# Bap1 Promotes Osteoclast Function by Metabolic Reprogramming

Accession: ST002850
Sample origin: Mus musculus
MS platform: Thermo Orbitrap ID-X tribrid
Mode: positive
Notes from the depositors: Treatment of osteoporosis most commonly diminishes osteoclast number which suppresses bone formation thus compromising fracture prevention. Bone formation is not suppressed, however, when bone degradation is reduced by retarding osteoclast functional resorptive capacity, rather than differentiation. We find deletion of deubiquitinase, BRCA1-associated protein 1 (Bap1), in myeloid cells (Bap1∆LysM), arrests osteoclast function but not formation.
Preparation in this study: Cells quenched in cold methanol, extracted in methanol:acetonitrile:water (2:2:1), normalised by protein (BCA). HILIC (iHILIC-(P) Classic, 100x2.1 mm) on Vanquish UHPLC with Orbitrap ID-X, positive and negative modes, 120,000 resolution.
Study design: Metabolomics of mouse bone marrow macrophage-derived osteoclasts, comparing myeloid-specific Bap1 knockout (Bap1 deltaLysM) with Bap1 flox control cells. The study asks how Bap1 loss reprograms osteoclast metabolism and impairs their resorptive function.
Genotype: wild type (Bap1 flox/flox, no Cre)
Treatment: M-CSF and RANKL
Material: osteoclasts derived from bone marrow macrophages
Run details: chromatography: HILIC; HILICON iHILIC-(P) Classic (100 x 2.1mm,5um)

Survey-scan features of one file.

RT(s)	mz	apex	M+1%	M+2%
393	240.638	6.5e4	-	-
393	557.293	6.5e4	31	-
393	322.677	5.8e4	-	-
393	460.251	5.1e4	-	-
393	257.640	4.3e4	-	-
393	297.672	4.2e4	-	-
393	446.236	3.2e4	-	-
393	445.252	2.5e4	-	-
393	200.619	2.5e4	-	-
393	418.230	2.1e4	-	-
393	517.273	2.1e4	-	-
393	318.300	1.5e4	-	-
393	382.227	1.4e4	-	-
393	91.054	1.2e4	-	-
393	167.082	1.1e4	-	-
395	331.198	1.3e5	21	-
395	472.749	9.1e4	46	-
395	361.183	6.5e4	-	-
395	260.053	5.1e4	-	-
395	146.118	4.0e4	-	-
395	276.119	3.6e4	-	-
395	534.288	3.2e4	-	-
395	498.256	2.6e4	-	-
395	386.215	2.6e4	-	-
395	328.696	2.2e4	-	-
395	126.055	2.1e4	-	-
395	554.293	1.8e4	-	-
397	309.129	1.4e5	-	-
397	360.150	2.8e4	-	-
397	303.178	2.8e4	-	-
397	269.161	2.4e4	-	-
397	452.988	2.3e4	-	-
397	401.743	2.1e4	-	-
397	588.310	1.8e4	-	-
397	318.191	1.7e4	-	-
397	116.107	1.5e4	-	-
397	145.985	1.3e4	-	-
399	416.860	1.1e5	-	-
399	431.236	8.7e4	-	-
399	377.203	6.8e4	23	-
399	336.894	6.4e4	-	-
399	227.114	5.5e4	-	-
399	436.751	3.9e4	-	-
399	702.349	3.5e4	107	-
399	448.251	2.6e4	-	-
399	433.887	2.5e4	-	-
399	232.129	2.0e4	-	-
399	120.081	1.8e4	-	-
399	571.320	1.7e4	-	-
399	400.901	1.7e4	-	-
399	573.311	1.6e4	-	-
399	498.298	1.5e4	-	-
399	801.451	1.3e4	-	-
399	438.750	1.3e4	-	-
400	577.748	8.0e4	56	-
400	358.208	5.0e4	-	-
400	176.103	3.6e4	-	-
400	116.011	2.5e4	-	-
400	414.884	2.5e4	-	-
400	159.076	2.2e4	-	-
400	446.244	1.8e4	60	-
400	514.837	1.7e4	-	-
400	438.842	1.2e4	-	-
400	276.196	1.1e4	-	-
402	276.167	2.0e5	11	-
402	573.263	1.2e5	21	-
402	489.115	1.1e5	14	-
402	475.262	6.2e4	24	-
402	381.224	4.8e4	-	-
402	238.135	3.8e4	-	-
402	235.092	3.5e4	-	-
402	333.177	2.7e4	-	-
402	579.065	2.5e4	-	-
402	567.284	2.3e4	-	-
402	434.236	1.9e4	-	-
402	578.816	1.9e4	73	-
402	391.194	1.9e4	-	-
402	402.711	1.4e4	-	-
402	560.079	1.4e4	-	-
402	176.971	1.2e4	-	-
402	191.116	1.1e4	-	-
402	275.171	1.0e4	-	-
404	88.112	2.0e5	-	-
404	410.725	1.0e5	31	-
404	550.609	2.7e4	103	-
404	355.209	2.6e4	-	-
404	281.142	2.2e4	-	-
404	432.239	1.9e4	-	-
404	133.063	1.8e4	-	-
404	369.680	1.8e4	-	-
404	217.082	1.7e4	-	-
404	420.546	1.4e4	-	-
406	505.262	2.1e5	18	-
406	248.160	1.5e5	16	-
406	706.066	1.2e5	17	-
406	204.087	5.9e4	-	-
406	488.579	5.6e4	101	-
406	431.073	3.5e4	-	-
406	636.284	3.2e4	-	-
406	130.159	2.9e4	-	-
406	732.867	1.8e4	-	-
406	527.758	1.7e4	-	-
406	291.659	1.6e4	-	-
406	464.246	1.6e4	-	-
406	134.081	1.1e4	-	-
406	442.764	1.1e4	-	-
408	374.214	6.1e4	24	-
408	625.115	5.4e4	-	-
408	637.312	4.8e4	66	-
408	200.176	4.5e4	-	-
408	249.145	3.8e4	-	-
408	414.209	3.5e4	-	-
408	512.246	3.0e4	-	-
408	544.303	3.0e4	-	-
408	416.225	2.9e4	-	-
408	349.054	2.4e4	-	-
408	372.734	1.9e4	-	-
408	329.716	1.9e4	-	-
408	486.267	1.6e4	-	-
408	497.283	1.3e4	-	-
408	634.316	1.3e4	-	-
408	665.676	1.3e4	163	-
408	88.076	1.2e4	-	-
408	185.092	8.6e3	-	-
409	492.241	1.3e5	21	-
409	604.385	9.2e4	37	-
409	227.187	8.8e4	-	-
409	603.310	7.8e4	45	-
409	158.154	5.7e4	-	-
409	404.225	5.0e4	-	-
409	549.263	4.7e4	-	-
409	363.187	4.3e4	-	-
409	220.634	4.1e4	-	-
409	477.274	3.3e4	71	-
409	221.077	3.3e4	-	-
409	414.246	2.6e4	-	-
409	440.261	1.8e4	-	-
409	666.345	1.3e4	-	-
409	477.251	9.4e3	-	-
411	346.208	5.4e4	-	-
411	262.103	4.8e4	-	-
411	373.183	4.0e4	-	-
411	400.735	3.9e4	-	-
411	137.046	3.7e4	-	-
411	376.219	3.7e4	-	-
411	484.767	3.7e4	45	-
411	386.240	3.2e4	-	-
411	248.635	2.0e4	-	-
411	132.080	2.0e4	-	-
411	268.104	2.0e4	-	-
411	749.282	1.8e4	-	-
411	152.057	1.8e4	-	-
411	539.257	1.7e4	-	-
411	337.695	1.4e4	-	-
411	172.116	1.4e4	-	-
411	203.085	1.3e4	-	-
411	70.065	1.3e4	-	-
413	102.128	2.1e5	-	-
413	363.199	8.9e4	18	-
413	283.045	8.6e4	-	-
413	321.185	5.8e4	34	-
413	335.074	4.9e4	-	-
413	164.008	3.6e4	-	-
413	274.092	3.6e4	-	-
413	373.232	2.0e4	-	-
413	133.063	1.4e4	-	-
413	262.655	1.4e4	-	-
413	343.719	9.8e3	-	-
415	112.051	1.7e5	-	-
415	310.835	1.6e5	30	-
415	465.749	8.2e4	43	-
415	136.062	6.7e4	-	-
415	567.791	6.2e4	57	-
415	194.085	6.0e4	-	-
415	756.173	4.9e4	-	-
415	397.219	4.1e4	-	-
415	319.666	3.6e4	-	-
415	446.236	3.5e4	-	-
415	428.176	3.4e4	-	-
415	323.514	3.3e4	-	-
415	380.191	2.8e4	-	-
415	248.088	2.7e4	-	-
415	400.244	2.5e4	-	-
415	142.028	2.4e4	-	-
415	369.225	2.4e4	-	-
415	637.137	2.4e4	-	-
415	487.262	2.2e4	-	-
415	292.103	2.0e4	-	-
415	463.251	2.0e4	-	-
415	172.072	1.9e4	-	-
415	311.177	1.9e4	-	-
415	230.140	1.5e4	-	-
415	104.107	1.4e4	-	-
415	314.698	1.4e4	-	-
415	204.123	1.2e4	-	-
416	381.700	1.6e5	35	-
416	434.224	7.7e4	-	-
416	116.143	5.8e4	-	-
416	465.078	5.6e4	-	-
416	194.102	5.0e4	-	-
